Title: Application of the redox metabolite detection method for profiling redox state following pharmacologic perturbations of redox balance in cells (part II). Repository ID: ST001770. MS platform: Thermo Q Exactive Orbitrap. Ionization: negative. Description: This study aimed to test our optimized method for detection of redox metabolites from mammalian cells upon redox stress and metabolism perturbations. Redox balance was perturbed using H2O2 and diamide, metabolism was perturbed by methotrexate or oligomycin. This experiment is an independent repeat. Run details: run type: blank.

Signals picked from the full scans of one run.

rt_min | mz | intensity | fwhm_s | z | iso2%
17.58 | 100.986 | 5.5e5 | 20 | - | -
17.61 | 73.029 | 3.6e5 | 22 | - | -
17.61 | 134.986 | 2.4e5 | 79 | - | -
17.65 | 91.022 | 5.9e5 | 39 | - | -
17.65 | 274.919 | 7.3e4 | 282 | - | -
17.69 | 94.993 | 3.1e6 | 9 | - | -
17.69 | 232.950 | 8.3e4 | 202 | - | -
17.98 | 120.972 | 9.4e5 | 26 | - | -
17.98 | 94.981 | 4.7e5 | 18 | - | -
18.02 | 121.030 | 6.5e5 | 44 | - | -
18.02 | 100.986 | 5.3e5 | 35 | - | -
18.13 | 116.928 | 3.6e5 | 7 | - | -
18.16 | 94.981 | 4.2e5 | 15 | - | -
18.23 | 73.029 | 3.3e5 | 39 | - | -
18.23 | 116.929 | 3.3e5 | 9 | - | -
18.23 | 222.880 | 4.9e4 | 23 | - | -
18.27 | 156.908 | 7.6e5 | 28 | - | -
18.27 | 96.970 | 6.5e5 | 79 | - | -
18.27 | 91.022 | 6.2e5 | 50 | - | -
18.27 | 160.910 | 2.6e5 | 26 | - | -
18.27 | 200.898 | 4.5e4 | 24 | - | -
18.27 | 121.940 | 4.0e4 | 26 | - | -
18.31 | 158.909 | 2.5e5 | 28 | - | -
18.31 | 157.909 | 1.6e5 | 28 | - | -
18.31 | 155.901 | 4.7e4 | 26 | - | -
18.34 | 234.898 | 4.1e4 | 16 | - | -
18.42 | 94.981 | 4.5e5 | 13 | - | -
18.49 | 121.030 | 5.7e5 | 28 | - | -
18.60 | 134.986 | 2.5e5 | 59 | - | -
18.64 | 120.972 | 9.7e5 | 24 | - | -
18.64 | 100.986 | 5.2e5 | 13 | - | -
18.64 | 73.030 | 3.0e5 | 15 | - | -
18.75 | 94.981 | 4.5e5 | 15 | - | -
18.82 | 94.993 | 3.2e6 | 15 | - | -
18.89 | 100.986 | 5.3e5 | 26 | - | -
18.93 | 120.972 | 1.0e6 | 22 | - | -
18.93 | 314.911 | 6.3e4 | 55 | - | -
18.96 | 115.076 | 3.0e5 | 31 | - | -
19.00 | 94.981 | 4.4e5 | 7 | - | -
19.11 | 89.024 | 1.7e5 | 182 | - | -
19.15 | 91.022 | 6.1e5 | 13 | - | -
19.22 | 120.972 | 9.2e5 | 9 | - | -
19.26 | 326.909 | 5.0e4 | 33 | - | -
19.29 | 121.030 | 5.3e5 | 31 | - | -
19.33 | 200.958 | 3.7e5 | 331 | - | -
19.33 | 266.929 | 3.1e5 | 44 | - | -
19.33 | 73.030 | 3.0e5 | 22 | - | -
19.33 | 334.897 | 8.3e4 | 17 | - | -
19.35 | 438.866 | 5.4e4 | 15 | - | -
19.37 | 120.972 | 9.3e5 | 31 | - | -
19.37 | 91.022 | 6.0e5 | 13 | 1 | 3
19.37 | 188.940 | 3.2e5 | 28 | - | -
19.37 | 228.932 | 2.8e5 | 23 | - | -
19.37 | 366.901 | 1.1e5 | 28 | - | -
19.37 | 294.904 | 1.0e5 | 22 | - | -
19.37 | 240.950 | 7.3e4 | 24 | - | -
19.37 | 184.968 | 6.7e4 | 35 | - | -
19.37 | 400.868 | 5.7e4 | 11 | - | -
19.37 | 324.888 | 4.3e4 | 24 | - | -
19.39 | 372.894 | 1.3e5 | 20 | - | -
19.39 | 344.919 | 8.3e4 | 64 | - | -
19.40 | 94.993 | 3.0e6 | 15 | - | -
19.40 | 100.986 | 9.6e5 | 26 | - | -
19.40 | 122.968 | 3.5e5 | 11 | - | -
19.40 | 134.986 | 2.8e5 | 37 | - | -
19.40 | 162.960 | 1.7e5 | 26 | - | -
19.40 | 206.950 | 9.2e4 | 22 | - | -
19.40 | 166.958 | 8.4e4 | 39 | - | -
19.40 | 478.858 | 4.6e4 | 13 | - | -
19.40 | 432.873 | 4.2e4 | 23 | - | -
19.44 | 306.922 | 1.6e5 | 30 | - | -
19.44 | 300.929 | 1.2e5 | 54 | - | -
19.44 | 224.916 | 1.1e5 | 27 | - | -
19.44 | 332.901 | 7.9e4 | 22 | - | -
19.44 | 390.860 | 5.6e4 | 24 | - | -
19.44 | 300.917 | 5.1e4 | 42 | - | -
19.48 | 264.908 | 4.8e4 | 29 | - | -
19.48 | 292.909 | 4.1e4 | 13 | - | -
19.51 | 94.981 | 4.9e5 | 31 | - | -
19.55 | 91.022 | 6.0e5 | 28 | - | -
19.55 | 73.030 | 3.5e5 | 33 | - | -
19.62 | 94.981 | 4.5e5 | 7 | - | -
19.77 | 94.993 | 3.0e6 | 11 | - | -
19.88 | 120.972 | 9.4e5 | 20 | - | -
19.95 | 101.061 | 1.7e5 | 269 | - | -
20.02 | 94.993 | 3.0e6 | 13 | - | -
20.02 | 96.970 | 5.8e5 | 90 | - | -
20.10 | 121.030 | 5.3e5 | 26 | - | -
20.17 | 116.960 | 4.0e4 | 77 | - | -
20.24 | 94.981 | 4.6e5 | 53 | - | -
20.24 | 73.029 | 3.3e5 | 18 | - | -
20.24 | 89.024 | 1.6e5 | 59 | - | -
20.28 | 90.971 | 2.0e5 | 265 | - | -
20.35 | 94.993 | 3.0e6 | 9 | - | -
